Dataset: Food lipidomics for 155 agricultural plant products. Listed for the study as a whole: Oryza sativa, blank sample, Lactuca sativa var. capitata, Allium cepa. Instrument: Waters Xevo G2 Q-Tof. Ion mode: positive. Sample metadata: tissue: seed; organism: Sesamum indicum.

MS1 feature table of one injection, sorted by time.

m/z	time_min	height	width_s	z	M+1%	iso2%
164.959	7.83	8.9e2	4	-	-	-
919.853	7.83	6.0e2	6	-	-	-
477.377	7.83	4.1e2	19	-	-	-
767.700	7.85	1.4e3	8	-	-	-
847.665	7.85	1.3e3	6	-	-	-
881.722	7.85	5.2e2	9	-	-	-
807.715	7.85	5.1e2	4	-	-	-
804.711	7.85	5.1e2	9	-	-	-
922.841	7.87	1.6e3	10	-	-	-
195.123	7.87	6.9e2	9	-	-	-
338.343	7.87	5.8e2	17	-	-	-
185.117	7.87	5.5e2	12	-	-	-
156.115	7.87	4.3e2	25	-	-	-
384.344	7.87	3.6e2	6	-	-	-
519.295	7.89	1.1e3	6	-	-	-
945.803	7.89	5.6e2	4	-	-	-
418.243	7.89	3.8e2	21	-	-	-
151.099	7.91	1.1e3	29	-	-	-
279.159	7.91	1.0e3	19	-	-	-
327.006	7.91	5.1e2	11	-	-	-
938.741	7.91	4.1e2	16	-	-	-
171.149	7.94	1.6e3	27	-	-	-
1038.628	7.94	9.8e2	7	-	-	-
951.804	7.94	8.9e2	8	-	-	-
793.727	7.94	7.7e2	14	-	-	-
1055.284	7.96	1.6e3	9	-	-	-
933.817	7.96	1.2e3	8	1	74	-
975.879	7.96	7.2e2	8	-	-	-
755.678	7.96	6.1e2	5	-	-	-
947.821	7.96	5.8e2	11	-	-	-
1058.274	7.96	4.9e2	5	-	-	-
969.782	7.96	4.5e2	7	-	-	-
449.336	8.00	9.3e2	19	-	-	-
961.839	8.00	7.9e2	10	-	-	-
338.337	8.02	5.9e2	14	-	-	-
384.349	8.02	4.8e2	7	-	-	-
114.094	8.02	4.3e2	14	-	-	-
144.986	8.02	4.0e2	15	-	-	-
833.731	8.02	3.6e2	17	-	-	-
400.349	8.05	5.7e2	11	-	-	-
117.092	8.05	4.8e2	11	-	-	-
809.726	8.05	3.8e2	9	-	-	-
948.783	8.06	1.1e3	6	-	-	-
945.827	8.06	7.9e2	17	1	67	-
444.403	8.06	7.5e2	27	-	-	-
151.100	8.06	7.2e2	12	-	-	-
921.737	8.06	5.4e2	8	-	-	-
228.197	8.09	1.4e3	12	-	-	-
926.774	8.09	8.0e2	9	1	40	-
251.184	8.10	1.5e3	12	-	-	-
149.935	8.12	1.5e3	16	-	-	-
1000.841	8.12	1.3e3	7	-	-	-
903.735	8.15	1.6e3	10	-	-	-
944.822	8.15	9.8e2	30	-	-	-
895.425	8.21	1.6e3	7	-	-	-
902.586	8.21	1.4e3	7	-	-	-
1038.642	8.21	1.2e3	7	-	-	-
984.826	8.21	1.1e3	10	-	-	-
968.799	8.21	1.1e3	14	-	-	-
1039.666	8.21	4.3e2	10	-	-	-
880.903	8.24	7.2e2	7	-	-	-
970.815	8.27	1.4e3	20	-	-	-
1041.629	8.27	1.1e3	7	-	-	-
980.830	8.27	9.6e2	8	-	-	-
952.826	8.29	1.3e3	13	-	-	-
795.718	8.30	1.2e3	13	-	-	-
399.348	8.30	8.4e2	11	-	-	-
833.754	8.30	4.3e2	9	-	-	-
806.716	8.30	4.2e2	8	-	-	-
279.157	8.33	9.5e2	8	-	-	-
477.368	8.33	4.0e2	11	-	-	-
228.197	8.37	9.0e2	14	-	-	-
1129.308	8.37	7.6e2	13	-	-	-
195.125	8.37	7.4e2	12	-	-	-
768.695	8.37	5.7e2	8	-	-	-
251.186	8.40	1.4e3	20	-	-	-
796.746	8.40	1.1e3	9	-	-	-
151.098	8.40	1.0e3	9	-	-	-
929.806	8.43	1.1e3	7	-	-	-
974.825	8.45	4.4e2	8	-	-	-
983.828	8.52	1.0e3	14	-	-	-
195.128	8.52	7.0e2	12	-	-	-
955.853	8.55	4.8e2	14	-	-	-
954.811	8.59	1.5e3	14	-	-	-
986.846	8.59	1.4e3	10	1	52	-
982.844	8.59	1.3e3	10	-	-	-
938.832	8.59	4.1e2	16	-	-	-
834.755	8.62	1.6e3	10	1	63	-
972.831	8.62	1.2e3	16	-	-	-
129.104	8.68	1.1e3	14	-	-	-
946.841	8.68	9.5e2	10	-	-	-
251.189	8.72	1.2e3	18	-	-	-
188.956	8.72	9.7e2	15	-	-	-
1005.912	8.72	5.8e2	15	-	-	-
989.873	8.75	6.5e2	15	-	-	-
945.829	8.82	1.1e3	21	-	-	-
899.490	8.89	1.1e3	10	-	-	-
906.252	8.89	7.0e2	10	-	-	-
883.720	8.93	1.1e3	12	-	-	-
836.772	8.93	1.1e3	31	-	-	-
884.329	8.96	9.9e2	10	-	-	-
1044.676	8.96	9.9e2	8	-	-	-
972.830	8.96	6.9e2	12	-	-	-
975.860	8.96	6.4e2	25	-	-	-
957.837	8.99	1.2e3	16	-	-	-
985.854	8.99	8.2e2	14	-	-	-
988.848	8.99	7.8e2	12	-	-	-
149.024	9.02	8.7e2	21	-	-	-
195.124	9.02	7.5e2	31	-	-	-
907.770	9.02	7.3e2	12	-	-	-
190.958	9.06	1.6e3	53	-	-	-
171.148	9.06	1.4e3	12	-	-	-
399.348	9.06	1.3e3	12	-	-	-
420.321	9.06	1.1e3	12	-	-	-
427.380	9.06	9.7e2	12	-	-	-
309.230	9.06	5.2e2	12	-	-	-
796.736	9.06	4.5e2	12	-	-	-
808.731	9.06	3.6e2	12	-	-	-
103.110	9.10	1.2e3	12	-	-	-
1073.025	9.10	1.1e3	14	-	-	-
934.851	9.13	6.4e2	13	-	-	-
878.255	9.16	8.0e2	13	-	-	-
418.235	9.16	4.2e2	18	-	-	-
885.418	9.20	1.0e3	9	-	-	-
987.883	9.20	7.8e2	16	1	64	-
977.875	9.23	7.1e2	16	-	-	-
188.954	9.27	1.4e3	14	-	-	-
900.736	9.27	8.4e2	11	-	-	-
886.694	9.27	7.9e2	15	-	-	-
902.102	9.31	1.1e3	12	-	-	-
395.370	9.31	8.7e2	18	-	-	-
990.880	9.31	7.3e2	16	-	-	-
896.745	9.31	5.1e2	22	-	-	-
839.786	9.31	5.0e2	10	-	-	-
976.838	9.31	4.3e2	21	-	-	-
1003.876	9.37	1.0e3	14	-	-	-
925.758	9.37	7.1e2	12	-	-	-
986.867	9.37	6.4e2	18	-	-	-
237.172	9.37	3.6e2	27	-	-	-
1072.993	9.40	7.2e2	16	-	-	-
309.227	9.40	4.7e2	26	-	-	-
102.092	9.40	4.0e2	32	-	-	-
427.379	9.44	1.3e3	16	-	-	-
999.890	9.44	9.1e2	8	-	-	-
171.148	9.44	8.8e2	26	-	-	-
228.195	9.44	8.2e2	44	-	-	-
895.741	9.44	5.4e2	10	-	-	-
392.287	9.47	1.6e3	22	-	-	-
1058.930	9.47	1.5e3	8	-	-	-
984.865	9.47	1.1e3	10	-	-	-
1016.889	9.47	5.9e2	10	-	-	-
896.783	9.51	1.3e3	16	-	-	-
810.741	9.51	5.6e2	34	-	-	-
901.794	9.54	1.5e3	10	-	-	-
251.187	9.54	1.4e3	17	-	-	-
151.095	9.54	9.3e2	18	-	-	-
477.369	9.54	7.3e2	12	-	-	-
449.337	9.54	7.0e2	14	-	-	-
848.778	9.54	5.3e2	24	1	54	-
782.720	9.54	5.1e2	34	-	-	-
980.859	9.57	1.5e3	16	-	-	-
707.649	9.57	1.2e3	14	-	-	-
894.835	9.57	1.2e3	18	-	-	-
980.886	9.57	1.0e3	17	-	-	-
420.325	9.60	1.2e3	20	-	-	-
103.112	9.64	9.3e2	32	-	-	-
911.808	9.64	8.7e2	6	-	-	-
156.118	9.64	6.4e2	19	-	-	-
862.800	9.64	5.4e2	8	-	-	-
960.879	9.67	1.1e3	14	-	-	-
989.893	9.67	7.6e2	10	-	-	-
904.440	9.71	1.6e3	8	-	-	-
978.875	9.71	1.4e3	12	1	46	-
906.072	9.71	1.4e3	8	-	-	-
1015.903	9.71	7.2e2	16	-	-	-
1006.893	9.71	6.0e2	12	-	-	-
962.874	9.71	5.8e2	20	-	-	-
960.862	9.74	1.6e3	23	-	-	-
927.776	9.74	1.1e3	12	-	-	-
975.910	9.74	6.3e2	10	-	-	-
252.186	9.74	3.6e2	23	-	-	-
896.774	9.78	1.5e3	14	-	-	-
992.892	9.78	9.4e2	12	-	-	-
1004.876	9.81	1.0e3	11	-	-	-
866.816	9.81	7.6e2	12	-	-	-
1074.733	9.81	6.2e2	7	-	-	-
418.243	9.81	6.0e2	16	-	-	-
825.772	9.81	4.1e2	17	-	-	-
1060.955	9.84	1.4e3	11	-	-	-
1000.895	9.84	1.3e3	17	1	71	-
987.898	9.84	4.7e2	12	-	-	-
796.751	9.84	4.4e2	30	-	-	-
444.405	9.87	6.4e2	9	-	-	-
102.092	9.87	4.9e2	20	-	-	-
895.830	9.90	9.8e2	9	-	-	-
825.755	9.90	5.0e2	7	-	-	-
504.321	9.91	7.6e2	9	-	-	-
327.078	9.91	6.4e2	5	-	-	-
421.323	9.91	5.5e2	8	-	-	-
207.162	9.91	4.7e2	5	-	-	-
824.729	9.91	3.8e2	13	-	-	-
1024.899	9.94	6.6e2	8	-	-	-
924.813	9.94	6.4e2	13	-	-	-
477.370	9.94	5.4e2	8	-	-	-
867.804	9.94	4.9e2	18	-	-	-
1003.802	9.94	3.8e2	7	-	-	-
1072.949	9.96	9.9e2	7	-	-	-
836.785	9.96	8.1e2	8	-	-	-
823.757	9.96	6.0e2	16	-	-	-
144.981	9.96	5.4e2	15	-	-	-
1013.899	9.96	5.3e2	5	-	-	-
794.712	9.96	4.2e2	10	-	-	-
125.932	9.96	3.8e2	13	-	-	-
838.771	9.96	3.7e2	14	-	-	-
970.880	9.98	1.6e3	8	-	-	-
1176.997	9.98	1.2e3	5	1	56	23
877.810	9.98	9.3e2	16	-	-	-
682.678	9.98	6.6e2	5	-	-	-
103.116	9.98	6.0e2	11	-	-	-
517.306	9.98	5.3e2	7	-	-	-
1030.884	9.98	4.3e2	7	-	-	-
166.962	9.98	4.1e2	11	-	-	-
1074.946	9.98	3.5e2	6	-	-	-
188.959	10.00	1.5e3	50	-	-	-
193.146	10.00	7.2e2	25	-	-	-
836.769	10.00	6.9e2	13	-	-	-
338.339	10.00	6.1e2	5	-	-	-
822.762	10.00	5.9e2	8	-	-	-
485.436	10.00	5.7e2	19	-	-	-
167.037	10.00	5.7e2	15	-	-	-
683.652	10.00	5.3e2	5	-	-	-
988.868	10.00	5.0e2	9	-	-	-
820.752	10.00	4.7e2	10	-	-	-
226.183	10.00	4.4e2	17	-	-	-
171.151	10.01	1.2e3	22	-	-	-
963.807	10.01	1.1e3	10	-	-	-
383.365	10.02	9.7e2	5	-	-	-
923.797	10.02	6.1e2	7	-	-	-
797.728	10.02	5.9e2	5	-	-	-
418.247	10.02	4.9e2	8	-	-	-
237.165	10.02	4.2e2	10	-	-	-
149.024	10.03	1.3e3	28	-	-	-
896.770	10.03	6.9e2	6	-	-	-
111.093	10.03	5.2e2	4	-	-	-
114.093	10.03	5.2e2	16	-	-	-
393.289	10.03	4.0e2	55	-	-	-
444.388	10.03	3.7e2	6	-	-	-
420.324	10.05	1.5e3	8	-	-	-
1010.921	10.05	1.2e3	4	-	-	-
449.340	10.05	9.4e2	15	-	-	-
427.371	10.07	1.4e3	15	-	-	-
874.792	10.07	9.4e2	9	-	-	-
371.317	10.07	7.5e2	19	-	-	-
850.788	10.07	7.1e2	6	-	-	-
251.189	10.08	1.6e3	4	-	-	-
886.769	10.08	9.7e2	7	-	-	-
420.334	10.08	5.9e2	12	-	-	-
117.092	10.08	5.1e2	19	-	-	-
207.160	10.08	4.8e2	5	-	-	-
929.801	10.10	9.9e2	6	-	-	-
864.791	10.10	9.5e2	10	-	-	-
907.596	10.10	8.8e2	8	-	-	-
994.895	10.10	7.0e2	8	-	-	-
951.880	10.10	5.9e2	11	-	-	-
877.819	10.10	5.0e2	17	-	-	-
605.546	10.12	5.8e2	8	-	-	-
889.821	10.12	5.3e2	7	-	-	-
964.888	10.12	4.6e2	9	-	-	-
433.332	10.12	3.8e2	14	-	-	-
908.727	10.15	1.6e3	5	-	-	-
151.098	10.15	8.8e2	31	-	-	-
980.874	10.15	7.6e2	7	-	-	-
102.090	10.18	1.1e3	13	-	-	-
896.793	10.18	1.0e3	13	-	-	-
1020.915	10.18	7.2e2	9	-	-	-
878.800	10.18	7.1e2	9	-	-	-
1006.896	10.18	5.6e2	14	1	73	-
898.819	10.18	5.1e2	16	-	-	-
990.924	10.18	4.4e2	11	-	-	-
125.931	10.18	3.8e2	28	-	-	-
151.095	10.21	9.0e2	14	-	-	-
874.774	10.21	6.5e2	22	-	-	-
905.837	10.21	4.9e2	19	-	-	-
187.128	10.21	4.7e2	19	-	-	-
1062.959	10.24	1.6e3	8	1	40	-
939.850	10.24	1.0e3	10	-	-	-
397.376	10.24	1.0e3	10	-	-	-
822.760	10.24	6.7e2	8	-	-	-
1050.953	10.27	6.5e2	9	-	-	-
428.380	10.27	6.4e2	23	-	-	-
107.069	10.27	5.4e2	9	-	-	-
989.916	10.27	4.0e2	9	-	-	-
1004.901	10.27	4.0e2	12	-	-	-
1002.922	10.30	1.3e3	13	-	-	-
1179.032	10.30	1.2e3	10	-	-	-
1015.923	10.30	9.5e2	19	-	-	-
903.821	10.30	9.0e2	16	-	-	-
848.773	10.30	5.3e2	13	-	-	-
1181.043	10.30	5.2e2	7	-	-	-
824.751	10.30	4.3e2	36	-	-	-
901.819	10.32	7.0e2	16	-	-	-
988.924	10.32	4.9e2	6	-	-	-
990.864	10.32	4.5e2	7	-	-	-
1029.919	10.34	6.0e2	4	-	-	-
312.361	10.34	5.9e2	9	-	-	-
894.837	10.34	5.2e2	13	-	-	-
810.758	10.34	4.4e2	6	-	-	-
485.425	10.34	3.5e2	8	-	-	-
1074.962	10.35	1.3e3	5	1	74	-
193.144	10.35	8.3e2	22	-	-	-
130.049	10.35	3.8e2	17	-	-	-
444.402	10.37	5.7e2	18	-	-	-
906.829	10.37	5.5e2	5	-	-	-
823.747	10.37	4.7e2	3	-	-	-
371.317	10.38	8.3e2	12	-	-	-
207.158	10.38	6.6e2	15	-	-	-
896.768	10.38	6.0e2	12	-	-	-
416.375	10.38	5.6e2	9	-	-	-
822.737	10.38	4.5e2	22	-	-	-
895.854	10.38	3.8e2	16	-	-	-
267.145	10.38	3.6e2	12	-	-	-
279.179	10.40	9.2e2	7	-	-	-
151.093	10.40	7.1e2	6	-	-	-
114.091	10.40	7.1e2	16	-	-	-
139.044	10.40	4.9e2	5	-	-	-
384.340	10.40	4.1e2	8	-	-	-
900.797	10.41	1.1e3	16	-	-	-
1032.851	10.41	9.6e2	6	-	-	-
338.342	10.41	8.0e2	7	-	-	-
878.794	10.41	4.1e2	12	-	-	-
399.346	10.43	1.6e3	22	-	-	-
418.243	10.43	8.3e2	4	-	-	-
167.034	10.43	4.6e2	23	-	-	-
1038.933	10.43	4.5e2	4	-	-	-
183.104	10.43	4.4e2	4	-	-	-
151.102	10.43	4.2e2	7	-	-	-
111.095	10.43	3.8e2	6	-	-	-
1014.901	10.44	1.2e3	5	-	-	-
237.165	10.44	8.9e2	9	-	-	-
1024.932	10.44	8.0e2	8	-	-	-
1054.944	10.44	7.7e2	5	1	45	-
114.089	10.44	4.4e2	6	-	-	-
824.781	10.44	3.9e2	6	-	-	-
1006.823	10.46	1.0e3	7	1	57	-
193.141	10.46	5.4e2	6	-	-	-
850.793	10.46	4.3e2	9	-	-	-
838.785	10.46	3.8e2	14	-	-	-
485.435	10.46	3.7e2	15	-	-	-
998.911	10.47	1.0e3	5	-	-	-
990.819	10.47	7.2e2	8	-	-	-
1100.978	10.47	6.5e2	5	-	-	-
139.040	10.47	4.5e2	7	-	-	-
1127.008	10.47	4.4e2	8	-	-	-
309.231	10.49	1.1e3	6	-	-	-
371.314	10.49	9.3e2	8	-	-	-
991.854	10.49	5.9e2	7	-	-	-
796.733	10.49	3.9e2	29	-	-	-
794.719	10.50	6.0e2	14	-	-	-
825.771	10.50	4.2e2	5	-	-	-
310.224	10.50	3.7e2	8	-	-	-
823.773	10.50	3.6e2	8	-	-	-
199.166	10.51	5.8e2	24	-	-	-
400.353	10.51	5.4e2	11	-	-	-
157.133	10.51	4.2e2	41	-	-	-
834.735	10.51	4.2e2	14	-	-	-
477.370	10.53	9.8e2	21	-	-	-
237.171	10.53	7.2e2	11	-	-	-
444.408	10.53	6.9e2	15	-	-	-
198.161	10.53	6.3e2	19	-	-	-
951.839	10.53	5.8e2	7	-	-	-
504.323	10.53	5.2e2	7	-	-	-
107.070	10.53	4.9e2	4	-	-	-
822.754	10.54	7.0e2	8	-	-	-
195.124	10.56	9.0e2	16	-	-	-
151.095	10.56	7.8e2	5	-	-	-
836.773	10.56	5.0e2	8	-	-	-
293.199	10.56	3.8e2	14	-	-	-
1155.012	10.57	6.9e2	7	1	66	-
1101.055	10.57	4.4e2	5	-	-	-
123.934	10.57	3.8e2	23	-	-	-
279.157	10.58	1.1e3	8	-	-	-
102.093	10.58	6.4e2	9	-	-	-
1155.051	10.58	5.9e2	7	-	-	-
163.128	10.58	5.1e2	12	-	-	-
825.789	10.58	4.1e2	13	-	-	-
117.092	10.58	3.7e2	16	-	-	-
896.785	10.60	4.2e2	14	-	-	-
956.818	10.62	1.6e3	8	-	-	-
1182.054	10.62	1.3e3	5	-	-	-
898.777	10.62	1.3e3	11	-	-	-
923.868	10.62	1.1e3	7	-	-	-
1181.057	10.62	1.0e3	7	-	-	-
991.888	10.62	9.1e2	7	-	-	-
850.766	10.62	8.0e2	8	-	-	-
477.364	10.62	7.8e2	8	-	-	-
990.936	10.62	7.1e2	8	1	37	-
993.845	10.62	5.7e2	9	-	-	-
938.867	10.62	5.7e2	8	-	-	-
810.749	10.62	5.6e2	19	-	-	-
836.760	10.62	5.4e2	18	-	-	-
